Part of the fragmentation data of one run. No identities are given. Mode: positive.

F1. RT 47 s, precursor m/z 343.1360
[99.007 = 6, 105.031 = 48, 106.038 = 6, 147.044 = 5, 150.024 = 5, 163.074 = 100, 164.077 = 22, 179.112 = 7, 183.979 = 7, 211.087 = 6, 225.043 = 7, 233.165 = 8]

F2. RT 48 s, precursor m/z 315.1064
[105.031 = 26, 106.037 = 11, 107.082 = 5, 149.058 = 100, 150.060 = 22, 151.056 = 6, 157.085 = 6, 177.090 = 18, 179.056 = 5, 187.170 = 6, 277.107 = 5, 285.970 = 6, 313.159 = 6, 313.309 = 7]

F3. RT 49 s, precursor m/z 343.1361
[105.031 = 43, 106.035 = 5, 110.985 = 4, 163.073 = 100, 164.075 = 15, 182.013 = 4, 225.954 = 4, 226.079 = 4, 279.106 = 5, 279.186 = 5, 325.224 = 4, 328.086 = 3, 341.228 = 5]

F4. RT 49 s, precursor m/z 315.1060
[97.039 = 5, 97.969 = 5, 105.032 = 59, 149.058 = 100, 150.062 = 17, 157.080 = 5, 165.019 = 4, 177.088 = 33, 178.093 = 8, 217.194 = 5, 230.893 = 6, 247.980 = 5, 257.028 = 5, 313.160 = 13]

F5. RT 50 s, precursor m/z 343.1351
[105.032 = 38, 106.034 = 8, 107.035 = 4, 163.043 = 4, 163.073 = 100, 164.076 = 13, 165.081 = 5, 247.011 = 4, 255.964 = 4, 265.253 = 5, 283.025 = 4, 301.145 = 4, 309.213 = 4, 341.268 = 4]

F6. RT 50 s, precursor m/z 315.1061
[105.032 = 31, 106.033 = 8, 127.113 = 5, 149.058 = 100, 150.061 = 17, 151.060 = 5, 177.089 = 22, 181.086 = 5, 241.103 = 5, 245.055 = 5, 245.155 = 5, 247.045 = 5, 262.189 = 5, 275.065 = 5]

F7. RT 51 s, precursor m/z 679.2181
[337.103 = 55, 338.107 = 8, 365.132 = 100, 366.134 = 20, 367.141 = 4, 524.974 = 3]

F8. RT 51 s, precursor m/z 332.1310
[105.032 = 25, 106.036 = 4, 127.035 = 5, 137.058 = 6, 149.058 = 100, 150.062 = 18, 194.073 = 4, 207.029 = 4, 219.922 = 5, 227.088 = 3, 235.908 = 3, 237.082 = 3, 252.952 = 6, 259.210 = 5]

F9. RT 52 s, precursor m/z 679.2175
[105.037 = 4, 150.068 = 5, 154.059 = 5, 252.800 = 4, 331.004 = 4, 337.102 = 60, 338.106 = 24, 339.097 = 4, 365.132 = 100, 366.139 = 24, 367.143 = 7, 368.133 = 4, 420.396 = 4, 652.548 = 4]

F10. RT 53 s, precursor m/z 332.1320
[105.032 = 28, 149.058 = 100, 150.061 = 14]

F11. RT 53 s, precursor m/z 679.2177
[140.958 = 5, 151.046 = 4, 182.924 = 4, 261.079 = 4, 277.071 = 4, 321.032 = 4, 337.102 = 67, 338.107 = 11, 339.151 = 5, 365.132 = 100, 365.205 = 4, 366.136 = 21, 368.145 = 4, 557.406 = 5]

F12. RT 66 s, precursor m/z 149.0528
[91.026 = 17, 105.031 = 100, 106.040 = 23, 109.060 = 15, 112.990 = 23, 121.050 = 20, 123.015 = 20, 130.002 = 17, 131.084 = 19, 132.001 = 18, 146.031 = 20]

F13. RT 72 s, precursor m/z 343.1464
[105.032 = 29, 149.018 = 3, 163.074 = 100, 164.077 = 17, 216.023 = 3, 267.267 = 3, 287.044 = 3, 292.683 = 3, 341.095 = 4]

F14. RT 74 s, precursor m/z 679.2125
[337.104 = 52, 338.103 = 10, 339.106 = 5, 364.672 = 4, 365.133 = 100, 365.251 = 4, 366.134 = 21, 367.139 = 4, 496.286 = 4, 510.983 = 4, 530.115 = 4, 634.087 = 5, 676.243 = 4]

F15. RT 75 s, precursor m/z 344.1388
[105.031 = 37, 106.037 = 4, 149.053 = 3, 163.073 = 100, 164.075 = 13, 327.071 = 3]

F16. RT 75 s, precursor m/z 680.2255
[337.102 = 66, 338.107 = 24, 339.104 = 3, 365.133 = 100, 366.136 = 21, 367.138 = 7, 415.222 = 3]

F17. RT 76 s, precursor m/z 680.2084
[220.137 = 3, 243.015 = 3, 261.108 = 3, 337.102 = 48, 338.105 = 13, 339.105 = 3, 365.087 = 4, 365.134 = 100, 366.137 = 33, 367.143 = 4, 369.109 = 5, 539.527 = 3, 595.604 = 4, 659.555 = 4]

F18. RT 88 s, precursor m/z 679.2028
[314.948 = 5, 337.103 = 76, 338.103 = 27, 357.199 = 6, 365.134 = 100, 366.136 = 27, 367.135 = 11, 438.040 = 6, 519.132 = 5, 534.579 = 6, 553.068 = 5, 602.124 = 5, 612.201 = 5, 651.883 = 5]

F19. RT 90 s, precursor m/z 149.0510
[95.084 = 21, 105.031 = 100, 106.069 = 19, 113.961 = 16, 128.962 = 22, 131.998 = 23, 139.067 = 27]

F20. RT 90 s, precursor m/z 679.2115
[95.084 = 5, 261.105 = 4, 337.101 = 65, 338.107 = 26, 338.190 = 5, 365.134 = 100, 365.221 = 4, 366.137 = 16, 367.136 = 7, 497.053 = 5, 515.252 = 4, 536.921 = 4, 563.171 = 5, 642.511 = 5]

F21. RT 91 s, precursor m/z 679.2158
[149.064 = 5, 204.977 = 5, 279.036 = 4, 284.976 = 5, 308.336 = 4, 337.102 = 73, 337.211 = 5, 338.106 = 12, 344.032 = 4, 364.712 = 4, 365.133 = 100, 366.135 = 21, 367.136 = 7, 659.519 = 5]

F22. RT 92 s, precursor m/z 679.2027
[149.061 = 5, 150.063 = 5, 201.860 = 5, 230.927 = 4, 295.903 = 5, 313.855 = 5, 319.178 = 5, 337.103 = 66, 338.105 = 15, 365.133 = 100, 366.136 = 19, 367.143 = 6, 393.926 = 4, 399.124 = 5]

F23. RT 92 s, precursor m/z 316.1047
[105.033 = 27, 106.034 = 7, 125.055 = 4, 149.058 = 100, 150.061 = 21, 150.983 = 4, 152.064 = 4, 152.953 = 4, 177.088 = 11, 178.092 = 4, 202.983 = 4, 267.882 = 4, 301.110 = 5, 313.306 = 4]

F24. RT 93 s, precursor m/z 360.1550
[105.033 = 34, 105.072 = 5, 106.030 = 7, 129.053 = 4, 163.028 = 4, 163.073 = 100, 164.076 = 21, 165.080 = 5, 177.093 = 9, 197.084 = 4, 199.060 = 5, 280.833 = 5, 315.209 = 5, 343.100 = 5]

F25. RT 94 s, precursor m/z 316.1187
[105.032 = 24, 106.034 = 6, 113.058 = 6, 149.058 = 100, 150.060 = 31, 154.937 = 5, 177.087 = 16, 204.073 = 5, 219.091 = 5, 233.222 = 5, 244.048 = 5, 297.159 = 6, 298.174 = 6, 313.091 = 6]

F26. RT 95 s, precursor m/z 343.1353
[105.032 = 43, 106.040 = 5, 163.074 = 100, 164.075 = 12, 181.046 = 4, 181.078 = 4, 183.096 = 6, 260.026 = 4, 297.077 = 5, 319.050 = 4, 319.082 = 4, 320.999 = 5, 341.198 = 5, 341.250 = 5]

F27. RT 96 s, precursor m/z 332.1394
[105.032 = 24, 149.058 = 100, 150.063 = 16, 171.107 = 4, 207.043 = 5, 210.028 = 4, 211.139 = 4, 225.108 = 4, 235.990 = 4, 273.804 = 5]

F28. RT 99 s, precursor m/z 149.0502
[105.032 = 100, 106.038 = 14, 107.049 = 13, 132.000 = 19, 136.923 = 12, 143.000 = 12]

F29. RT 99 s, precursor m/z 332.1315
[91.051 = 4, 105.032 = 22, 115.054 = 5, 149.058 = 100, 150.059 = 11, 150.097 = 5, 151.076 = 5, 178.998 = 5, 195.060 = 6, 228.032 = 5, 235.170 = 5, 242.987 = 5, 267.101 = 6, 281.710 = 5]

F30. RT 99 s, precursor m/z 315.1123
[95.049 = 3, 105.032 = 23, 106.036 = 8, 148.998 = 3, 149.058 = 100, 150.064 = 6, 151.061 = 3, 177.091 = 13, 239.027 = 3, 255.872 = 3, 286.306 = 3, 288.096 = 3, 313.105 = 4, 313.159 = 7]

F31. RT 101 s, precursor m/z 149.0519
[105.032 = 100, 110.979 = 15, 121.067 = 13, 123.082 = 13, 130.008 = 13, 131.999 = 40, 138.058 = 18]

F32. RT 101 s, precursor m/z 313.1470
[105.031 = 27, 106.036 = 8, 135.075 = 4, 149.057 = 100, 150.058 = 12, 173.084 = 5, 177.085 = 11, 179.024 = 5, 183.045 = 5, 184.055 = 4, 211.168 = 5, 235.041 = 5, 240.104 = 4, 243.055 = 4]

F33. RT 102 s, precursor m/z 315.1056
[105.031 = 43, 108.018 = 4, 149.058 = 100, 150.061 = 10, 177.091 = 14, 178.089 = 5, 181.019 = 4, 191.085 = 5, 222.115 = 5, 251.114 = 5, 255.230 = 6, 270.226 = 4, 290.015 = 5, 313.157 = 10]

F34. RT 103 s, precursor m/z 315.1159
[105.032 = 39, 106.034 = 12, 149.058 = 100, 150.062 = 18, 151.063 = 5, 177.089 = 27, 178.089 = 5, 240.091 = 5, 248.889 = 5, 257.025 = 5, 270.096 = 5, 271.052 = 6, 275.986 = 5, 313.158 = 16]

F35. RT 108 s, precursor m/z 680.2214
[127.073 = 5, 192.972 = 5, 223.067 = 5, 254.044 = 5, 266.062 = 5, 310.000 = 6, 337.103 = 71, 338.109 = 10, 339.103 = 7, 365.133 = 100, 366.135 = 25, 467.067 = 6, 565.026 = 5, 600.179 = 5]

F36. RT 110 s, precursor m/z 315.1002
[105.031 = 28, 106.036 = 13, 127.113 = 5, 148.935 = 4, 148.969 = 4, 149.058 = 100, 150.061 = 10, 177.090 = 7, 178.090 = 8, 178.995 = 4, 234.043 = 4, 245.121 = 4, 247.045 = 5, 313.161 = 10]

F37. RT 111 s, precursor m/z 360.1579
[105.031 = 31, 106.033 = 6, 149.023 = 5, 153.138 = 6, 163.074 = 100, 164.078 = 18, 165.080 = 6, 187.954 = 6, 233.074 = 6, 243.980 = 7, 333.087 = 6, 343.048 = 6, 343.152 = 25, 344.156 = 7]

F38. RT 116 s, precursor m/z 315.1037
[92.904 = 5, 105.032 = 22, 106.037 = 5, 137.055 = 5, 149.059 = 100, 150.062 = 14, 160.991 = 6, 177.087 = 12, 181.081 = 5, 222.029 = 5, 231.031 = 5, 243.939 = 6, 262.024 = 6, 313.159 = 12]

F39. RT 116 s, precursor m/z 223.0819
[97.101 = 42, 105.033 = 40, 106.034 = 39, 111.082 = 42, 125.021 = 42, 135.086 = 39, 141.955 = 77, 152.948 = 44, 157.055 = 40, 189.111 = 51, 204.090 = 44, 205.080 = 100, 221.082 = 49, 221.171 = 47]

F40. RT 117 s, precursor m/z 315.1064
[105.032 = 49, 106.035 = 12, 127.075 = 7, 149.059 = 100, 150.060 = 13, 174.003 = 5, 177.088 = 24, 200.986 = 6, 213.024 = 7, 216.119 = 9, 225.075 = 5, 263.149 = 6, 293.047 = 6, 313.159 = 16]

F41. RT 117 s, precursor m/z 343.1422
[105.032 = 31, 106.036 = 8, 141.111 = 5, 156.075 = 4, 163.073 = 100, 164.077 = 12, 165.082 = 4, 173.086 = 5, 191.074 = 4, 221.112 = 7, 227.052 = 4, 279.103 = 4, 289.075 = 4, 297.094 = 4]

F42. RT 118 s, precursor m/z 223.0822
[105.032 = 100, 128.987 = 50, 137.093 = 48, 149.088 = 48, 151.073 = 52, 159.967 = 87, 160.991 = 56, 162.001 = 48, 163.080 = 50, 172.070 = 48, 187.004 = 54, 202.053 = 52, 221.079 = 50, 221.138 = 50]

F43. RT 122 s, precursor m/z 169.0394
[105.032 = 6, 105.066 = 8, 109.027 = 50, 111.007 = 14, 111.044 = 7, 126.030 = 40, 127.034 = 14, 141.052 = 100, 143.059 = 6, 151.071 = 7, 152.103 = 7, 154.025 = 7, 155.031 = 8, 167.105 = 8]

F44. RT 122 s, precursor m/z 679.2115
[123.043 = 4, 133.033 = 4, 335.188 = 3, 337.103 = 46, 338.104 = 17, 339.110 = 6, 359.020 = 4, 365.134 = 100, 366.135 = 24, 367.138 = 12, 492.087 = 4, 495.051 = 4, 660.561 = 3, 661.584 = 4]

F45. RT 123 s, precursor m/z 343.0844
[105.032 = 34, 120.057 = 3, 131.075 = 3, 163.074 = 100, 164.077 = 13, 165.080 = 4, 171.095 = 4, 181.048 = 21, 182.052 = 5, 199.055 = 3, 200.062 = 4, 325.088 = 4]

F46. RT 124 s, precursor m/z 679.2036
[150.056 = 4, 155.031 = 4, 335.071 = 5, 337.103 = 64, 338.103 = 16, 339.108 = 10, 342.986 = 5, 356.065 = 4, 365.134 = 100, 366.136 = 41, 367.141 = 7, 383.090 = 5, 405.989 = 4, 637.516 = 5]

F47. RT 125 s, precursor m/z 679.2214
[132.047 = 5, 151.039 = 5, 169.017 = 4, 192.078 = 5, 233.074 = 4, 276.085 = 6, 307.056 = 5, 337.101 = 71, 338.104 = 19, 365.132 = 100, 366.137 = 23, 367.140 = 7, 513.255 = 4, 519.164 = 5]

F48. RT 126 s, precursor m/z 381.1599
[114.983 = 7, 115.004 = 10, 133.017 = 7, 150.984 = 7, 193.066 = 10, 205.066 = 12, 208.105 = 7, 233.068 = 100, 234.072 = 20, 251.079 = 49, 284.164 = 7, 300.679 = 8, 335.171 = 13, 379.066 = 7]

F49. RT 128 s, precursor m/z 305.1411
[94.039 = 7, 107.050 = 3, 122.034 = 19, 137.057 = 100, 138.061 = 17, 152.059 = 4, 153.066 = 9, 169.062 = 3, 181.052 = 3, 213.088 = 7, 241.085 = 4, 273.108 = 7]

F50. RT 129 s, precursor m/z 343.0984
[105.033 = 37, 106.037 = 9, 147.044 = 5, 163.074 = 100, 164.076 = 16, 170.071 = 5, 178.071 = 5, 185.070 = 7, 193.086 = 5, 203.054 = 6, 221.124 = 5, 271.090 = 5, 318.720 = 5, 325.098 = 8]

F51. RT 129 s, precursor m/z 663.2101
[137.057 = 10, 189.990 = 8, 206.077 = 7, 241.079 = 7, 281.093 = 7, 338.104 = 8, 343.112 = 100, 344.117 = 26, 362.121 = 8, 365.137 = 18, 365.187 = 8, 366.145 = 13, 369.149 = 9, 514.145 = 9]

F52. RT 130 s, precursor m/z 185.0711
[110.034 = 5, 111.043 = 7, 125.059 = 17, 141.957 = 5, 153.053 = 100, 154.060 = 44, 155.063 = 7, 170.057 = 11]

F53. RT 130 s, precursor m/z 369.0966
[98.976 = 48, 141.043 = 48, 160.986 = 58, 182.070 = 44, 185.082 = 100, 186.083 = 46, 191.110 = 46, 197.062 = 50, 298.051 = 44, 299.047 = 46, 355.069 = 54, 366.133 = 92, 367.096 = 44, 367.137 = 79]

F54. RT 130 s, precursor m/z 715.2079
[152.114 = 3, 153.053 = 4, 170.053 = 5, 185.077 = 12, 186.083 = 7, 347.133 = 6, 365.134 = 9, 366.112 = 7, 367.102 = 4, 367.135 = 4, 369.113 = 100, 370.117 = 19, 371.119 = 4, 387.122 = 12]

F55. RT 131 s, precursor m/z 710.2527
[105.032 = 6, 125.058 = 10, 153.053 = 23, 154.060 = 7, 185.079 = 100, 186.081 = 15, 347.131 = 48, 348.130 = 7, 364.114 = 6, 365.133 = 81, 366.108 = 15, 366.137 = 19, 369.113 = 25, 395.135 = 8]

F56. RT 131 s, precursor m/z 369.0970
[160.074 = 66, 170.064 = 61, 171.094 = 95, 177.127 = 66, 213.042 = 82, 219.064 = 66, 224.077 = 100, 234.119 = 71, 245.102 = 55, 268.064 = 63, 331.170 = 61, 349.065 = 61, 366.141 = 58, 367.139 = 97]

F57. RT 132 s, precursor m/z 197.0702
[107.050 = 5, 108.022 = 15, 110.032 = 5, 125.057 = 29, 126.061 = 8, 151.038 = 100, 151.074 = 12, 152.040 = 21, 152.087 = 6, 158.965 = 5, 163.071 = 6, 165.057 = 9, 179.068 = 77, 186.048 = 5]

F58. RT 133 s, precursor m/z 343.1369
[99.049 = 4, 105.032 = 37, 106.036 = 6, 163.074 = 100, 164.077 = 15, 165.079 = 5, 170.027 = 4, 170.073 = 5, 185.077 = 4, 221.120 = 5, 237.073 = 5, 298.061 = 5, 311.209 = 5, 341.184 = 7]

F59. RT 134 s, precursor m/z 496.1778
[153.053 = 37, 154.060 = 17, 170.055 = 11, 185.079 = 100, 186.082 = 17, 194.054 = 13, 197.078 = 10, 209.079 = 28, 227.090 = 24, 281.101 = 38, 299.108 = 17, 317.119 = 25, 318.126 = 11, 347.127 = 10]

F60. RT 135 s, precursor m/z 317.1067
[105.030 = 24, 149.058 = 59, 179.033 = 25, 182.055 = 27, 185.078 = 24, 194.055 = 64, 195.062 = 27, 197.079 = 84, 209.079 = 100, 227.089 = 74, 251.090 = 32, 263.089 = 76, 281.100 = 65, 282.101 = 24]

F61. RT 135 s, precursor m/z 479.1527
[133.048 = 23, 167.069 = 18, 178.060 = 18, 182.056 = 16, 185.079 = 65, 194.055 = 28, 197.079 = 37, 209.079 = 100, 227.089 = 78, 251.090 = 29, 263.090 = 24, 281.100 = 66, 299.110 = 23, 311.111 = 16]

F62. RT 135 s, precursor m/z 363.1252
[105.032 = 13, 106.039 = 11, 122.035 = 9, 123.042 = 13, 151.036 = 10, 153.050 = 9, 163.074 = 24, 164.077 = 30, 167.068 = 100, 301.104 = 10, 313.106 = 18, 318.199 = 8, 333.130 = 15, 345.125 = 14]

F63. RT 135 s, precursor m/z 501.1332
[133.047 = 13, 142.060 = 10, 169.045 = 10, 173.037 = 10, 185.077 = 33, 225.055 = 11, 252.070 = 11, 291.063 = 10, 340.086 = 14, 433.939 = 11, 453.130 = 12, 454.134 = 11, 498.145 = 100, 499.151 = 22]

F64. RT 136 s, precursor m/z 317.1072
[105.032 = 41, 149.058 = 90, 167.068 = 21, 177.090 = 20, 182.056 = 32, 194.054 = 61, 197.079 = 93, 209.079 = 100, 227.088 = 45, 235.095 = 21, 251.088 = 21, 263.089 = 48, 264.092 = 20, 281.100 = 65]

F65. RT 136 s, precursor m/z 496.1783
[115.039 = 14, 133.047 = 24, 153.054 = 14, 154.066 = 22, 163.033 = 13, 185.078 = 100, 186.078 = 15, 195.066 = 20, 209.078 = 18, 227.091 = 43, 281.100 = 45, 299.110 = 21, 311.109 = 13, 351.096 = 13]

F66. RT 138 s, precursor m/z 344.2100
[97.031 = 6, 105.032 = 56, 106.037 = 11, 107.049 = 7, 133.083 = 25, 139.114 = 6, 163.074 = 100, 164.077 = 19, 165.079 = 6, 273.018 = 6, 283.166 = 6, 301.024 = 6, 327.199 = 44, 328.201 = 6]

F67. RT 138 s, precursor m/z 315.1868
[92.947 = 6, 105.032 = 36, 149.059 = 100, 150.064 = 20, 176.929 = 5, 177.090 = 15, 178.086 = 5, 187.104 = 5, 243.067 = 7, 275.062 = 5, 281.096 = 5, 297.196 = 5, 313.116 = 5, 313.160 = 8]

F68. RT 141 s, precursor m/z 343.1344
[104.976 = 5, 105.033 = 53, 106.035 = 10, 163.074 = 100, 164.078 = 25, 181.062 = 6, 193.099 = 5, 222.082 = 7, 235.083 = 7, 271.021 = 5, 283.006 = 6, 309.101 = 7, 315.170 = 5, 335.060 = 5]

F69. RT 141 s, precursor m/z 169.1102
[94.023 = 4, 124.109 = 9, 127.097 = 4, 134.095 = 5, 141.049 = 4, 145.032 = 5, 149.057 = 5, 150.061 = 5, 151.037 = 4, 152.077 = 4, 152.105 = 100, 153.108 = 15, 154.040 = 5, 155.031 = 4]

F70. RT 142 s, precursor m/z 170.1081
[112.073 = 3, 124.110 = 5, 127.099 = 3, 128.104 = 3, 134.095 = 6, 152.105 = 100, 153.108 = 16]

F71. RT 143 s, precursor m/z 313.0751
[105.031 = 44, 109.031 = 6, 149.058 = 100, 150.060 = 23, 174.967 = 6, 177.089 = 6, 194.977 = 7, 206.083 = 6, 207.134 = 5, 243.043 = 8, 244.993 = 5, 261.062 = 6, 266.906 = 5, 311.147 = 12]

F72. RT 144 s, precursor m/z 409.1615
[97.025 = 32, 124.036 = 76, 127.037 = 35, 139.067 = 36, 208.060 = 36, 250.070 = 86, 251.036 = 29, 254.751 = 36, 268.081 = 100, 269.078 = 35, 295.202 = 38, 322.083 = 41, 327.120 = 29, 365.133 = 29]

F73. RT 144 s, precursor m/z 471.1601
[165.052 = 20, 175.021 = 23, 179.070 = 20, 193.114 = 21, 219.060 = 21, 234.087 = 49, 283.110 = 22, 283.144 = 20, 287.138 = 25, 315.110 = 22, 327.137 = 20, 342.073 = 22, 411.185 = 20, 469.168 = 100]

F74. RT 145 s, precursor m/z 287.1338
[106.038 = 19, 107.049 = 38, 108.049 = 14, 123.041 = 15, 135.077 = 16, 139.037 = 16, 163.072 = 48, 167.068 = 100, 168.069 = 22, 193.085 = 16, 195.100 = 82, 211.095 = 21, 213.108 = 69, 285.277 = 13]

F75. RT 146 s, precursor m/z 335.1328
[97.967 = 21, 106.035 = 24, 149.058 = 100, 150.062 = 47, 165.082 = 18, 171.044 = 17, 181.041 = 17, 193.080 = 18, 217.983 = 20, 255.106 = 18, 264.098 = 17, 307.139 = 19, 317.135 = 81, 317.660 = 21]

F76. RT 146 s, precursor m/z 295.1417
[103.017 = 11, 133.084 = 8, 145.066 = 35, 146.075 = 12, 147.047 = 40, 148.046 = 10, 189.092 = 100, 190.096 = 27, 191.092 = 13, 241.032 = 12, 275.115 = 9, 277.144 = 30, 278.146 = 12, 293.134 = 11]

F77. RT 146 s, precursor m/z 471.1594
[132.117 = 71, 137.018 = 84, 165.022 = 77, 185.035 = 74, 209.075 = 100, 213.065 = 77, 234.088 = 81, 240.070 = 77, 264.085 = 81, 299.095 = 87, 364.112 = 74, 468.172 = 77, 468.211 = 81, 468.275 = 87]

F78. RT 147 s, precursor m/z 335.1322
[105.031 = 63, 106.033 = 23, 137.056 = 25, 149.055 = 100, 150.059 = 39, 189.152 = 23, 197.013 = 23, 228.014 = 22, 256.050 = 26, 256.088 = 26, 268.106 = 22, 295.045 = 23, 295.082 = 24, 317.139 = 38]

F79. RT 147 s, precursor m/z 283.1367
[129.066 = 30, 137.025 = 30, 151.144 = 27, 181.084 = 28, 191.174 = 40, 195.021 = 37, 209.061 = 35, 218.074 = 29, 223.090 = 33, 227.069 = 54, 248.024 = 32, 251.079 = 61, 265.139 = 44, 281.130 = 100]

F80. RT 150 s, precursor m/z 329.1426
[107.047 = 100, 108.049 = 18, 117.066 = 12, 121.061 = 13, 131.048 = 12, 149.057 = 46, 149.094 = 35, 150.094 = 16, 157.062 = 12, 170.071 = 15, 173.057 = 30, 215.103 = 26, 233.080 = 35, 234.122 = 12]

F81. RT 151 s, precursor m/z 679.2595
[207.011 = 4, 231.087 = 4, 337.101 = 60, 338.106 = 13, 343.099 = 4, 351.139 = 19, 352.141 = 6, 362.070 = 4, 365.132 = 100, 366.137 = 29, 367.136 = 5, 369.160 = 6, 403.073 = 4, 446.154 = 4]

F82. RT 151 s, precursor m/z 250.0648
[87.044 = 27, 107.048 = 47, 115.039 = 28, 119.015 = 32, 128.103 = 27, 129.073 = 29, 133.049 = 27, 170.995 = 33, 182.996 = 25, 193.057 = 100, 205.056 = 26, 217.140 = 30, 219.023 = 27, 229.099 = 33]

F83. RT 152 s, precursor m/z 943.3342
[123.044 = 8, 133.051 = 9, 193.060 = 18, 208.984 = 10, 225.034 = 10, 295.101 = 9, 313.109 = 9, 335.093 = 8, 480.172 = 19, 480.674 = 12, 483.180 = 100, 484.187 = 39, 485.182 = 13, 710.263 = 9]

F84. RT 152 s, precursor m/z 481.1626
[122.036 = 11, 137.058 = 100, 138.061 = 9, 147.041 = 9, 194.072 = 9, 206.069 = 9, 211.072 = 8, 222.064 = 9, 285.110 = 18, 297.112 = 18, 309.107 = 9, 315.120 = 81, 316.122 = 12, 327.123 = 13]

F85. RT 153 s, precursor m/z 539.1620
[137.061 = 28, 167.073 = 27, 185.950 = 28, 225.111 = 48, 281.133 = 55, 283.150 = 30, 337.099 = 28, 346.148 = 31, 350.973 = 30, 498.486 = 73, 507.494 = 100, 507.994 = 44, 510.996 = 28, 521.944 = 31]

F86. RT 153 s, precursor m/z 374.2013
[101.002 = 11, 101.041 = 13, 103.019 = 24, 145.066 = 55, 147.044 = 31, 189.093 = 48, 190.093 = 10, 191.074 = 31, 233.120 = 57, 235.099 = 11, 277.144 = 25, 278.148 = 10, 321.171 = 100, 322.171 = 23]

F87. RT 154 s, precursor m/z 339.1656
[87.044 = 4, 117.037 = 3, 121.063 = 3, 145.065 = 13, 151.041 = 3, 163.071 = 4, 185.043 = 4, 189.092 = 4, 223.076 = 3, 248.080 = 3, 277.074 = 4, 317.040 = 4, 321.173 = 4, 337.102 = 100]

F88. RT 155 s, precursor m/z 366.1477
[121.063 = 6, 140.044 = 7, 149.059 = 8, 150.063 = 13, 189.054 = 6, 196.033 = 6, 232.958 = 6, 234.122 = 100, 235.124 = 13, 237.128 = 6, 243.099 = 16, 244.107 = 9, 256.868 = 6, 348.961 = 6]

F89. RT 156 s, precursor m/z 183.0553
[95.048 = 11, 97.968 = 6, 123.042 = 100, 124.047 = 17, 125.021 = 5, 127.036 = 4, 140.046 = 27, 141.047 = 4, 153.052 = 16, 154.062 = 4, 155.068 = 61, 156.071 = 7, 170.056 = 16, 181.047 = 6]

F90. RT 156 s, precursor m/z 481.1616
[137.058 = 100, 138.061 = 17, 165.065 = 11, 194.070 = 12, 207.048 = 12, 237.089 = 20, 238.062 = 15, 265.083 = 10, 285.111 = 15, 297.110 = 26, 309.117 = 16, 315.121 = 78, 327.117 = 12, 339.113 = 12]

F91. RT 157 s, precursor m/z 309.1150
[103.013 = 26, 121.065 = 26, 121.100 = 27, 123.002 = 33, 125.059 = 28, 133.908 = 30, 137.095 = 28, 157.099 = 34, 229.009 = 28, 234.084 = 100, 267.069 = 27, 280.107 = 47, 298.037 = 26, 307.147 = 55]

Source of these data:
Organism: Homo sapiens
Instrument: maXis
This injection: material: skin swab
Study: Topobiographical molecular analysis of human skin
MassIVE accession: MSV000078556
